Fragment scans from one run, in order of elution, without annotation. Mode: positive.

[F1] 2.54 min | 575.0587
Peak m/z,RA
282.9576,0.981
315.0130,1.000
315.6826,0.027
328.9236,0.021
443.2247,0.020
445.2428,0.024
515.3218,0.037
539.2899,0.021
543.1257,0.020
557.4176,0.051

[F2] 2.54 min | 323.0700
Peak m/z,RA
97.0048,0.200
127.0156,1.000
149.0363,0.070
167.0470,0.109
179.0469,0.078
197.0576,0.620
209.0787,0.083
227.0683,0.516
245.0787,0.427
273.0292,0.152

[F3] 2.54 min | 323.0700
Peak m/z,RA
193.1206,0.031
197.0746,0.220
209.1155,0.060
223.1609,0.029
227.0641,0.266
245.0821,1.000
263.2272,0.046
273.0364,0.197
291.0447,0.707
305.1204,0.473

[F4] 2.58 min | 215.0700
Peak m/z,RA
71.1017,0.075
83.1025,0.204
97.0378,0.107
101.0504,0.221
119.0442,1.000
137.1035,0.031
165.1210,0.107
183.1697,0.035
185.0581,0.033
197.0525,0.061

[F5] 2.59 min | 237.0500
Peak m/z,RA
119.0515,0.066
123.1148,0.124
163.1570,0.050
175.2193,0.051
177.1182,0.162
179.1767,0.173
191.1507,0.132
201.0950,0.067
205.0781,0.198
219.1282,1.000

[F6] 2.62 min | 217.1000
Peak m/z,RA
119.0771,0.191
154.9752,0.132
157.1951,0.155
159.1831,0.140
161.1941,0.084
170.9819,0.109
173.1181,1.000
176.1240,0.072
189.1502,0.073
199.1812,0.678

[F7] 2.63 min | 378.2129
Peak m/z,RA
99.0441,1.000
101.0597,0.581
113.0595,0.516
115.0753,0.520
131.0705,0.387
138.0446,0.634
141.0907,0.475
290.2551,0.474
360.2587,0.492
374.6825,0.341

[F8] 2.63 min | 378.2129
Peak m/z,RA
97.0659,0.484
99.1340,0.312
115.0606,0.379
157.0825,0.410
248.1733,0.326
290.2284,0.487
318.2065,0.463
343.2790,0.258
360.3132,0.775
361.2379,1.000

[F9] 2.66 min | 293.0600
Peak m/z,RA
128.9348,0.091
197.0566,0.366
205.1732,0.060
211.1002,0.040
215.0305,0.862
233.1689,0.069
235.0705,0.039
242.9957,0.163
260.9592,1.000
275.0740,0.654

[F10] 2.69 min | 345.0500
Peak m/z,RA
104.9923,0.115
148.9977,0.025
180.9786,0.011
219.0398,0.028
227.0687,0.023
249.0503,0.036
262.9819,0.172
263.1223,0.011
313.0218,0.076
345.0480,1.000

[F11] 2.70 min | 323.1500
Peak m/z,RA
97.0049,0.027
123.0419,0.039
127.0157,0.138
197.0579,0.088
209.0789,0.112
227.0685,0.070
245.0789,0.057
262.8985,0.038
263.1260,0.081
323.1475,1.000

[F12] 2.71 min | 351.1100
Peak m/z,RA
104.9922,0.621
123.0417,0.561
186.9123,0.721
186.9957,1.000
237.1103,0.605
249.1468,0.268
263.1256,0.296
268.9154,0.547
291.1207,0.749
291.1569,0.352

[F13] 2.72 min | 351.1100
Peak m/z,RA
123.1208,0.213
193.1738,0.210
237.1688,0.573
249.1910,0.443
251.1439,0.239
263.2447,0.287
268.9932,0.777
291.1207,1.000
293.1324,0.473
333.2200,0.819

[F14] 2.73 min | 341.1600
Peak m/z,RA
181.0920,0.287
183.1252,0.320
193.1334,0.142
209.1114,1.000
223.1086,0.137
253.1259,0.375
259.1143,0.189
267.1876,0.163
281.1593,0.173
323.1844,0.344

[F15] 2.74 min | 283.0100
Peak m/z,RA
123.0416,0.006
133.0862,0.008
195.0994,0.005
209.0789,0.020
283.0112,1.000

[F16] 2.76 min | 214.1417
Peak m/z,RA
101.0748,0.016
122.9246,0.006
140.1759,0.005
168.1520,0.023
182.1592,0.011
185.2095,0.016
186.1907,0.042
196.0748,0.115
214.1383,1.000

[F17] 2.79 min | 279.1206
Peak m/z,RA
191.1068,0.330
201.0889,0.159
205.0470,0.118
219.0947,0.176
221.1622,0.195
233.1503,0.156
243.1091,0.182
247.0661,0.119
251.2250,0.093
261.1766,1.000

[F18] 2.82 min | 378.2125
Peak m/z,RA
97.0845,0.120
99.1024,0.128
111.1055,0.099
112.9694,0.102
115.0473,0.142
157.0448,0.124
318.1248,0.087
360.1945,0.337
361.1447,0.370
378.2070,1.000

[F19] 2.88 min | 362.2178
Peak m/z,RA
97.1128,0.093
99.1179,0.129
113.1031,0.079
157.0744,0.090
232.1628,0.061
302.2154,0.094
327.2695,0.113
343.6635,0.108
344.3603,0.200
345.1961,1.000

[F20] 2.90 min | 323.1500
Peak m/z,RA
123.0202,0.102
193.1292,0.096
209.0814,0.278
223.1064,0.139
235.1510,0.131
263.1486,0.305
265.1271,0.136
277.2036,0.179
287.1776,0.125
305.2152,1.000

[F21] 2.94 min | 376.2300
Peak m/z,RA
97.1233,0.116
99.0177,0.345
111.1143,0.082
113.0500,0.120
115.0996,0.075
157.0310,0.623
169.0501,0.092
299.1441,0.101
341.1759,0.396
359.1955,1.000

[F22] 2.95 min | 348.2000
Peak m/z,RA
99.0945,0.078
113.0991,0.087
115.0983,0.074
169.1205,0.074
288.1772,0.058
313.1331,0.286
316.1830,0.162
330.2189,0.380
331.1544,0.908
348.1953,1.000

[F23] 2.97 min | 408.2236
Peak m/z,RA
97.0672,0.412
99.0381,0.303
113.0097,0.524
115.0543,0.402
157.0088,0.313
169.1597,0.287
357.1018,0.270
389.2787,0.411
390.2689,1.000
391.1751,0.943

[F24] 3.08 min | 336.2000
Peak m/z,RA
97.0926,0.117
115.1305,0.187
131.0797,0.105
269.1928,0.106
276.1736,0.139
277.1333,0.172
300.0872,0.118
301.1938,0.146
318.2343,1.000
319.1869,0.755

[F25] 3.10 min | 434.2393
Peak m/z,RA
99.0816,0.141
111.1370,0.086
113.0798,0.104
123.1277,0.099
141.1682,0.062
157.1175,0.103
374.3281,0.083
383.3107,0.065
399.2450,0.320
417.2563,1.000

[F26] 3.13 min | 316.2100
Peak m/z,RA
102.1411,0.076
176.0869,0.128
184.2165,0.050
216.1393,1.000
239.1296,0.044
256.1678,0.047
257.1421,0.054
260.2116,0.074
298.1892,0.099
299.1379,0.322

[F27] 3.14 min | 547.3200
Peak m/z,RA
269.1751,0.169
343.1749,0.144
357.2975,0.253
417.1981,0.683
487.3547,0.289
489.4033,0.207
512.2245,0.379
515.2867,0.205
529.2013,1.000
530.2837,0.809

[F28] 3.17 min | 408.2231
Peak m/z,RA
97.0909,0.179
99.0150,0.160
113.0501,0.161
123.0754,0.189
157.0527,0.224
348.2906,0.167
373.2253,0.242
389.3415,0.362
390.2736,1.000
391.2410,0.707

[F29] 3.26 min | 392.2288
Peak m/z,RA
97.0935,0.187
99.1221,0.270
113.1464,0.365
115.0533,0.168
123.1019,0.155
157.1108,0.274
341.2325,0.152
357.3237,0.413
374.3319,0.718
375.1840,1.000

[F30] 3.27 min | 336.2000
Peak m/z,RA
97.1253,0.190
101.0779,0.122
113.1022,0.113
115.1025,0.115
276.2049,0.127
277.2011,0.156
300.2580,0.176
301.2339,0.224
318.1978,1.000
319.1562,0.598

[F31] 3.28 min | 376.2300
Peak m/z,RA
97.0964,0.102
99.0432,0.292
111.0463,0.058
113.1000,0.095
141.1513,0.053
157.0426,0.412
299.1030,0.085
341.1848,0.288
358.3835,0.209
359.1907,1.000

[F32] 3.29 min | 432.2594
Peak m/z,RA
217.1335,0.099
345.1945,0.082
373.1254,0.159
375.1747,0.071
377.1784,0.096
387.2392,0.078
397.2072,0.101
398.2249,0.115
415.2893,0.706
416.2362,1.000

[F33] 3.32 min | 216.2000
Peak m/z,RA
100.1203,1.000
104.1409,0.086
140.1873,0.036
156.1914,0.050
158.0890,0.040
170.1211,0.043
171.1116,0.050
175.1161,0.207
188.1831,0.042
198.1963,0.829

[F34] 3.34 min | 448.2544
Peak m/z,RA
97.0785,0.125
113.0785,0.122
115.0629,0.141
123.0672,0.121
157.0464,0.135
169.0942,0.226
318.2117,0.359
413.2153,0.314
430.4475,0.238
431.2310,1.000

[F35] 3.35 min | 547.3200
Peak m/z,RA
417.1810,0.353
459.2674,0.098
487.2966,0.131
489.3062,0.098
512.2331,0.159
515.2236,0.113
528.6730,0.143
529.4124,0.656
530.3040,0.519
547.3214,1.000

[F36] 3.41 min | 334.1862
Peak m/z,RA
97.0144,0.373
101.1277,0.333
109.0030,0.255
113.0303,0.360
114.9780,0.341
169.0860,0.430
171.1054,0.315
299.0908,0.257
316.1656,0.740
317.1124,1.000

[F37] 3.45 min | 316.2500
Peak m/z,RA
85.0510,0.185
144.1282,0.015
155.1568,0.084
239.2099,0.040
257.2249,1.000
270.2477,0.016
275.0918,0.011
281.1573,0.033
298.3376,0.055
299.1794,0.214

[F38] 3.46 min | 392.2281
Peak m/z,RA
97.1343,0.124
99.0317,0.222
113.0224,0.204
149.1267,0.091
157.1372,0.149
262.1987,0.098
329.2695,0.086
357.1712,0.307
374.2557,0.501
375.1521,1.000

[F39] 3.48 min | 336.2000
Peak m/z,RA
97.0646,0.418
123.0801,0.372
131.0702,0.422
204.1387,0.515
222.1493,0.325
276.1788,0.306
317.2451,0.384
318.1713,0.393
318.2107,1.000
324.2301,0.309

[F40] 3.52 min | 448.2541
Peak m/z,RA
109.1411,0.118
113.1272,0.129
115.0674,0.141
157.1142,0.117
169.1972,0.210
318.1857,0.313
371.2615,0.159
413.2923,0.334
430.3364,0.304
431.2368,1.000

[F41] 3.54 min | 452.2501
Peak m/z,RA
165.0316,0.167
331.1306,0.298
332.1342,1.000
340.0427,0.108
370.1855,0.099
378.0954,0.430
388.1967,0.703
395.1015,0.236
396.1055,0.946
434.1570,0.489

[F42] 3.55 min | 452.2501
Peak m/z,RA
99.0525,0.316
113.0320,0.280
387.2233,0.202
388.2390,0.656
392.2439,0.182
395.1879,0.470
396.1224,0.986
433.3006,0.359
434.2453,1.000
435.2308,0.403

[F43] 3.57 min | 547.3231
Peak m/z,RA
417.2032,0.585
418.1789,0.165
459.3172,0.120
487.1567,0.159
489.3426,0.109
512.2930,0.184
515.3608,0.088
528.7280,0.151
529.3431,0.867
530.3607,1.000

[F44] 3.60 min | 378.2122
Peak m/z,RA
97.1165,0.349
99.0637,0.832
101.1357,0.385
115.0417,0.687
123.0577,0.414
141.0799,0.495
157.0467,0.541
248.2194,0.543
360.3157,1.000
361.1878,0.734

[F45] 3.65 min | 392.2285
Peak m/z,RA
97.0817,0.160
99.0940,0.208
113.0089,0.275
115.1416,0.135
157.0668,0.198
262.0979,0.097
329.2803,0.095
357.0920,0.389
374.3011,0.702
375.1565,1.000

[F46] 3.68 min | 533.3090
Peak m/z,RA
403.3207,0.218
445.3095,0.138
469.2457,0.216
473.2268,0.302
475.2288,0.192
498.3996,0.264
501.2879,0.575
515.3975,0.867
516.3422,0.697
524.9203,1.000

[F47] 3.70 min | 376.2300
Peak m/z,RA
97.0905,0.098
99.0752,0.384
115.0994,0.083
123.1441,0.075
157.0877,0.515
169.0786,0.087
299.1655,0.069
341.1545,0.434
358.3259,0.199
359.2053,1.000

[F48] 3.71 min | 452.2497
Peak m/z,RA
165.0311,0.200
331.1297,0.273
332.1345,1.000
340.0411,0.087
377.0883,0.127
378.0955,0.449
388.1971,0.718
395.1021,0.259
396.1059,0.938
434.1576,0.625

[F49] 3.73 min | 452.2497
Peak m/z,RA
99.0788,0.174
113.0647,0.121
123.1069,0.127
388.1924,0.612
392.4388,0.100
395.1796,0.257
396.1186,0.819
433.3368,0.201
434.2757,1.000
435.3145,0.487

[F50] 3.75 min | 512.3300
Peak m/z,RA
104.1069,0.409
184.0736,1.000
258.1104,0.023
311.2590,0.015
494.3247,0.129
512.3348,0.622

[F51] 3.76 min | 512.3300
Peak m/z,RA
184.0540,0.218
382.2346,0.014
452.3145,0.016
454.3120,0.022
466.8950,0.012
477.4116,0.024
494.3591,1.000
495.3117,0.172
503.3308,0.048
504.0117,0.011

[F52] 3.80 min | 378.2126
Peak m/z,RA
99.0463,0.803
101.0847,0.269
113.0975,0.439
115.0532,0.492
141.1398,0.303
157.2015,0.548
248.1977,0.343
343.2890,0.307
360.3439,0.870
361.2068,1.000

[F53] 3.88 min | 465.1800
Peak m/z,RA
331.1786,0.044
377.1689,0.037
387.2283,0.625
405.2680,0.027
409.1316,0.755
409.7953,0.017
433.1639,1.000
433.7834,0.033
446.3895,0.019
447.3160,0.079

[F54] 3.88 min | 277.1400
Peak m/z,RA
149.0235,1.000
161.0600,0.034
175.0756,0.139
203.0705,0.096
221.0811,0.040
277.1423,0.101

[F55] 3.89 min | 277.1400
Peak m/z,RA
57.0128,0.049
149.0298,0.807
203.0635,1.000
205.0083,0.434
217.2046,0.024
219.2302,0.023
221.0563,0.095
241.2050,0.021
259.1515,0.154
260.0764,0.023

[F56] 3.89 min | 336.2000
Peak m/z,RA
99.0438,0.307
123.0813,0.609
164.1060,0.574
193.8614,0.295
204.1387,0.375
284.2969,0.300
318.1719,0.669
318.2110,1.000
318.2519,0.305
334.1787,0.290

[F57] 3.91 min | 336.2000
Peak m/z,RA
101.1044,0.101
115.1087,0.133
123.1322,0.121
248.2914,0.095
276.1763,0.186
278.1793,0.112
300.3512,0.145
301.2205,0.107
318.2287,1.000
319.1326,0.550

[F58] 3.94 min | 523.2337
Peak m/z,RA
279.1375,0.187
335.3107,0.203
393.2507,0.281
409.3043,0.188
435.3257,0.262
463.3021,0.560
465.2885,1.000
504.7278,0.507
505.4251,0.896
506.3956,0.239

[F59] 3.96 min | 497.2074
Peak m/z,RA
197.0620,0.134
301.1758,0.021
367.1716,0.033
401.2179,0.442
409.2751,0.034
419.1917,1.000
441.1701,0.051
447.1914,0.222
465.2055,0.604
479.2030,0.328

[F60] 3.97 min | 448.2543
Peak m/z,RA
97.1338,0.138
99.0755,0.151
115.1096,0.123
157.0551,0.169
169.0978,0.244
318.2087,0.318
392.1078,0.255
413.2508,0.282
430.3379,0.367
431.2153,1.000

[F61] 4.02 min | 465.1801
Peak m/z,RA
331.1018,0.039
377.0551,0.026
387.1833,0.632
409.1053,0.495
433.1445,1.000
433.7912,0.027
447.3227,0.022
465.1739,0.060

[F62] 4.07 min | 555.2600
Peak m/z,RA
123.0416,1.000
133.0860,0.357
137.0575,0.409
181.0835,0.445
195.0997,0.410
197.0573,0.508
237.1101,0.524
401.2096,0.574
419.2198,0.544
497.2062,0.560

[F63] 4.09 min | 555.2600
Peak m/z,RA
253.1460,0.036
295.1339,0.037
425.1380,0.090
465.4129,0.061
467.1966,0.039
495.2449,0.050
497.1920,1.000
499.1581,0.039
537.3035,0.112
546.8165,0.079

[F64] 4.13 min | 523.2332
Peak m/z,RA
279.2195,0.113
351.1665,0.097
393.2669,0.164
409.3831,0.095
435.3371,0.133
461.3531,0.113
463.2643,0.221
465.2162,1.000
488.0893,0.132
505.1850,0.712

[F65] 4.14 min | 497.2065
Peak m/z,RA
197.0622,0.125
301.1768,0.027
401.2662,0.435
419.2706,1.000
440.2137,0.018
441.1916,0.050
447.2111,0.229
465.2259,0.577
465.9324,0.015
479.2499,0.279

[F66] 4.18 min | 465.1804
Peak m/z,RA
331.1458,0.035
377.1285,0.026
387.2163,0.628
409.1392,0.725
409.7472,0.023
433.1933,1.000
433.8479,0.023
447.3284,0.015

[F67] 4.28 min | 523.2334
Peak m/z,RA
279.1209,0.051
393.1414,0.068
409.4641,0.048
435.2746,0.040
463.2247,0.063
465.2427,1.000
479.1682,0.039
504.7628,0.036
505.4616,0.146
517.8311,0.049

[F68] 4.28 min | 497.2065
Peak m/z,RA
197.0966,0.140
301.2140,0.026
401.2710,0.480
409.1884,0.019
419.2775,1.000
440.2142,0.024
441.2160,0.047
447.2234,0.235
465.2142,0.613
479.2662,0.298

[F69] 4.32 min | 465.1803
Peak m/z,RA
331.1880,0.039
369.2836,0.011
377.1682,0.027
387.2411,0.623
409.1539,0.666
433.1975,1.000

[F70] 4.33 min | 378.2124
Peak m/z,RA
96.9901,0.259
99.0680,0.428
115.0408,0.309
123.0965,0.249
157.0694,0.337
248.1082,0.266
321.1141,0.403
322.0543,1.000
360.2442,0.504
361.3026,0.671

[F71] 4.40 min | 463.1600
Peak m/z,RA
275.0082,0.106
351.0399,0.171
407.1022,1.000
463.1644,0.296

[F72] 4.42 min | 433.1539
Peak m/z,RA
147.0773,0.022
241.1511,0.010
321.0454,0.205
347.0661,0.044
377.0821,1.000
377.7669,0.031
387.2053,0.016
388.2328,0.010
415.2645,0.030
416.2494,0.014

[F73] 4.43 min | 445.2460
Peak m/z,RA
253.1740,0.165
357.2386,0.132
385.2321,0.322
387.1509,0.133
399.4541,0.143
409.2832,0.289
427.3606,1.000
428.2734,0.889
429.1399,0.403
436.8530,0.402

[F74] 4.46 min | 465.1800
Peak m/z,RA
331.1895,0.041
369.2381,0.012
377.1384,0.022
387.2071,0.624
387.8486,0.013
409.1185,0.447
433.1934,1.000

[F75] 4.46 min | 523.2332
Peak m/z,RA
224.0005,0.019
295.1806,0.015
407.3561,0.013
421.2308,0.016
463.3743,0.036
465.2124,1.000
466.0579,0.018
479.1017,0.023
504.7971,0.030
505.4255,0.063

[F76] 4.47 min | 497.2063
Peak m/z,RA
197.0662,0.135
301.1175,0.027
401.2080,0.418
419.2022,1.000
440.1584,0.088
441.1117,0.074
447.1699,0.226
465.2003,0.592
479.1857,0.303
497.2109,0.023

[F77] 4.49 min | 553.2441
Peak m/z,RA
309.2030,0.030
365.0952,0.026
423.3260,0.032
463.4400,0.026
465.2076,0.176
466.2577,0.196
493.3418,0.030
495.2370,1.000
534.5985,0.034
535.3570,0.097

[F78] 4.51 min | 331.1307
Peak m/z,RA
83.1055,0.082
101.0768,0.043
175.0410,0.650
181.0371,0.061
227.1407,0.089
231.1147,0.406
253.0100,0.015
275.0760,1.000
301.1327,0.022
313.1991,0.066

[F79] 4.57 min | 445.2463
Peak m/z,RA
227.2050,0.145
300.9731,0.162
313.3435,0.197
357.8062,0.162
368.3970,0.157
385.2667,0.195
427.4196,1.000
428.4009,0.508
429.2942,0.383
436.8887,0.524

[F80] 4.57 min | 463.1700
Peak m/z,RA
147.1172,0.014
275.0083,0.133
351.0399,0.205
407.1024,1.000
463.1645,0.316

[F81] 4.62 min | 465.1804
Peak m/z,RA
331.1377,0.034
369.2126,0.016
377.0954,0.023
387.1745,0.655
409.1022,0.431
433.1139,1.000
433.7765,0.026
447.2859,0.011

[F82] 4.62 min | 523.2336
Peak m/z,RA
293.2126,0.046
393.2820,0.103
435.2061,0.082
449.3085,0.064
463.3829,0.074
465.2161,1.000
487.3124,0.047
505.1638,0.152
506.3968,0.062
517.4897,0.052

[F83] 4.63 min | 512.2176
Peak m/z,RA
434.3077,0.062
454.4384,0.058
466.2907,0.068
467.3183,0.125
480.3043,0.056
493.3598,0.093
494.5329,0.368
495.3152,1.000
503.2302,0.181
503.8997,0.075

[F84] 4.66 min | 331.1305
Peak m/z,RA
83.0991,0.109
101.0553,0.050
175.0588,0.660
181.1084,0.069
227.0883,0.085
231.0958,0.391
245.2074,0.011
275.0710,1.000
301.1556,0.019
313.2706,0.044

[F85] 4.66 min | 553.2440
Peak m/z,RA
237.1501,0.027
309.1751,0.054
325.2529,0.020
393.2621,0.023
423.2352,0.057
465.3436,0.031
493.2631,0.064
495.2227,1.000
535.4247,0.069
536.4137,0.021

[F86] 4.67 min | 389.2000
Peak m/z,RA
114.1183,0.016
176.0191,0.019
202.2502,0.016
231.0770,0.018
276.0701,0.019
277.0735,0.033
287.1729,0.016
332.1343,0.295
333.1364,1.000
389.1968,0.435

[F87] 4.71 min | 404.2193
Peak m/z,RA
97.0917,0.048
111.0860,0.036
123.1282,0.041
125.1524,0.035
157.1902,0.045
169.1230,0.034
327.0786,0.035
330.2797,0.080
369.1719,0.140
387.2393,1.000

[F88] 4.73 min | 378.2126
Peak m/z,RA
96.9912,0.352
99.0496,0.471
101.0777,0.285
113.1345,0.533
115.1152,0.486
156.9707,0.546
248.1366,0.385
343.1896,0.248
360.2599,1.000
361.1830,0.800

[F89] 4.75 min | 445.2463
Peak m/z,RA
221.0950,0.181
240.0981,0.211
257.3149,0.278
387.1992,0.185
401.8129,0.386
409.4150,0.268
427.4353,1.000
428.2982,0.398
429.2204,0.393
436.8081,0.479

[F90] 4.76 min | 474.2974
Peak m/z,RA
157.1762,0.055
169.1608,0.048
387.2413,0.281
397.1733,0.087
411.2777,0.045
423.3311,0.061
439.2668,0.309
455.3676,0.073
456.3295,0.163
457.2584,1.000

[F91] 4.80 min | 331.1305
Peak m/z,RA
175.0105,0.615
181.0274,0.053
227.0614,0.084
231.0737,0.389
243.1585,0.015
271.2663,0.021
275.0740,1.000
285.2409,0.015
313.2161,0.103
314.2325,0.029

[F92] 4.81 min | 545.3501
Peak m/z,RA
415.1020,0.271
469.2083,0.129
471.1843,0.127
485.2829,0.277
487.2539,0.257
501.0768,0.142
509.3234,0.150
510.2896,0.399
527.3787,1.000
528.3613,0.731

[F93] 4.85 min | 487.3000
Peak m/z,RA
319.1096,0.104
375.1723,1.000
431.2351,0.246
487.2975,0.025

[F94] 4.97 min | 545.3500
Peak m/z,RA
355.1146,0.169
415.2315,0.330
457.2748,0.267
485.4911,0.340
487.2925,0.238
509.3778,0.299
510.3347,0.498
513.4217,0.207
527.4076,1.000
528.3774,0.812

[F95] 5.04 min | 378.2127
Peak m/z,RA
99.0711,0.719
111.1365,0.382
113.0270,0.449
115.0377,0.652
123.1329,0.325
141.1359,0.356
157.1600,0.406
248.1513,0.399
360.2567,1.000
361.2376,0.876

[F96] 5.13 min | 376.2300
Peak m/z,RA
97.0928,0.052
99.0367,0.185
113.0793,0.045
157.1666,0.244
319.1095,0.353
320.1253,1.000
341.1883,0.195
358.2615,0.114
359.1788,0.537
376.2257,0.357

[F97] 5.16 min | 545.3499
Peak m/z,RA
413.1981,0.120
415.3100,0.206
457.3675,0.139
485.2658,0.177
487.3470,0.232
488.5035,0.151
489.2390,0.230
510.4266,0.195
527.3396,1.000
528.4337,0.589

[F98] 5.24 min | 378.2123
Peak m/z,RA
97.0676,0.402
98.9969,0.974
101.0781,0.462
113.1262,0.410
115.0885,0.639
157.0304,0.559
248.2115,0.417
318.1756,0.448
360.1917,1.000
361.1329,0.970

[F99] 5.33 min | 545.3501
Peak m/z,RA
321.9687,0.073
415.2100,0.111
478.1745,0.117
485.3289,0.072
487.3678,0.063
510.3130,0.107
527.5946,0.341
528.4153,0.138
536.2634,1.000
536.9594,0.331

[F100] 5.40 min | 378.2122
Peak m/z,RA
97.0970,0.391
99.0618,0.534
111.1232,0.276
113.1016,0.352
115.0947,0.424
123.1318,0.323
157.1360,0.470
322.1385,0.459
360.2387,0.823
361.1880,1.000

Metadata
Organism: Homo sapiens
Mass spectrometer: LTQ Velos ETD
Preparation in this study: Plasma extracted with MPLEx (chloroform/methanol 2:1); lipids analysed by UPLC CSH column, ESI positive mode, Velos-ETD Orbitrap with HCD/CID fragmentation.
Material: blood plasma
Method: LC-MS/MS lipidomics, positive mode
Title: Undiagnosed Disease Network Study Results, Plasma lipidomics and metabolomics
